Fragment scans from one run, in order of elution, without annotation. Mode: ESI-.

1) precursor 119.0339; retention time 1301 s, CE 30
- LARGE (over 20%): 55.638	82.735	83.822	87.250	101.842

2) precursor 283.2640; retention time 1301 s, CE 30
- LARGE (over 20%): 283.264
- SMALL (up to 5%): 282.956

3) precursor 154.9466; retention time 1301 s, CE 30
- LARGE (over 20%): 59.013
- MEDIUM (5 to 20%): 154.947

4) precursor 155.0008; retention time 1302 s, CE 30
- LARGE (over 20%): 59.013

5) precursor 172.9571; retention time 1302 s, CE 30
- LARGE (over 20%): 154.946
- MEDIUM (5 to 20%): 172.957

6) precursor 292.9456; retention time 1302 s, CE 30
- LARGE (over 20%): 274.881
- MEDIUM (5 to 20%): 232.924

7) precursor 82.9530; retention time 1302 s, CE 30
- LARGE (over 20%): 82.953
- SMALL (up to 5%): 66.958

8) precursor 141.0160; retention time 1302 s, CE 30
- LARGE (over 20%): 55.896	59.013	113.126	114.932

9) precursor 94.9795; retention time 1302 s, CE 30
- LARGE (over 20%): 76.969	94.980

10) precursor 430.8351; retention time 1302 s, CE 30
- LARGE (over 20%): 412.825

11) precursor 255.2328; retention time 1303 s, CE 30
- LARGE (over 20%): 255.233
- SMALL (up to 5%): 154.947	172.957

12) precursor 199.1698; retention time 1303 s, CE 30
- LARGE (over 20%): 199.170
- MEDIUM (5 to 20%): 199.134
- SMALL (up to 5%): 198.954	199.098

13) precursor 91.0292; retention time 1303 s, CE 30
- LARGE (over 20%): 91.029
- MEDIUM (5 to 20%): 50.002
- SMALL (up to 5%): 64.018	82.052	85.883

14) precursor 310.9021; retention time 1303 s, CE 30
- LARGE (over 20%): 274.881	292.891

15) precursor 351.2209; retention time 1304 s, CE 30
- LARGE (over 20%): 116.928	255.233
- MEDIUM (5 to 20%): 274.881	292.891	332.846

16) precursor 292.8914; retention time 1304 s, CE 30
- LARGE (over 20%): 274.881	292.891
- MEDIUM (5 to 20%): 232.924

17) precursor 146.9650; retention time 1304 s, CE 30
- LARGE (over 20%): 61.987
- MEDIUM (5 to 20%): 87.370	129.887

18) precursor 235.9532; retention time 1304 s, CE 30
- LARGE (over 20%): 61.987

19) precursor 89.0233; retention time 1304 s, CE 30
- LARGE (over 20%): 89.023
- SMALL (up to 5%): 71.013	79.533	82.352	83.251	83.385	86.557	87.008

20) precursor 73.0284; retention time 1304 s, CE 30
- LARGE (over 20%): 73.028
- SMALL (up to 5%): 67.951

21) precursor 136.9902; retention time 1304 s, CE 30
- LARGE (over 20%): 94.980
- MEDIUM (5 to 20%): 54.947	77.956

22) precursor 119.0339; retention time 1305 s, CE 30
- LARGE (over 20%): 57.918	59.013	82.096	92.042	101.055	108.055	114.120	116.060

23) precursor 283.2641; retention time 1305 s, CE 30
- LARGE (over 20%): 283.264
- SMALL (up to 5%): 282.957

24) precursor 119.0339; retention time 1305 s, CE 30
- LARGE (over 20%): 53.116	53.729	58.103	58.402	65.337	74.205	81.040	92.208	102.791	107.280

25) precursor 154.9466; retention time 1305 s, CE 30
- LARGE (over 20%): 59.013
- MEDIUM (5 to 20%): 154.946

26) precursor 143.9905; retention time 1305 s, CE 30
- LARGE (over 20%): 61.987	121.103

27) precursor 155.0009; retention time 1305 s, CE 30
- LARGE (over 20%): 59.013

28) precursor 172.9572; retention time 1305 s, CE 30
- LARGE (over 20%): 154.947
- MEDIUM (5 to 20%): 172.957

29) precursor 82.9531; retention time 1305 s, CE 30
- LARGE (over 20%): 82.953
- SMALL (up to 5%): 66.958

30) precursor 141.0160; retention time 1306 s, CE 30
- LARGE (over 20%): 59.013
- MEDIUM (5 to 20%): 56.148	63.528	66.039	66.125	76.090	77.859	79.675	103.384	115.830	119.729	135.516

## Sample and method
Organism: Mus musculus
MS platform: Thermo Q Exactive HF-X Orbitrap
Preparation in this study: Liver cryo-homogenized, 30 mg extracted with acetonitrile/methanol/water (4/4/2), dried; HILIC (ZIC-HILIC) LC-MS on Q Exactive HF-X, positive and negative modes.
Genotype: hepatic Pptc7 knockout
Material: Liver
Extract: acetonitrile/methanol/water 4/4/2
Treatment: fasting 18 h
Method: HILIC negative mode
Data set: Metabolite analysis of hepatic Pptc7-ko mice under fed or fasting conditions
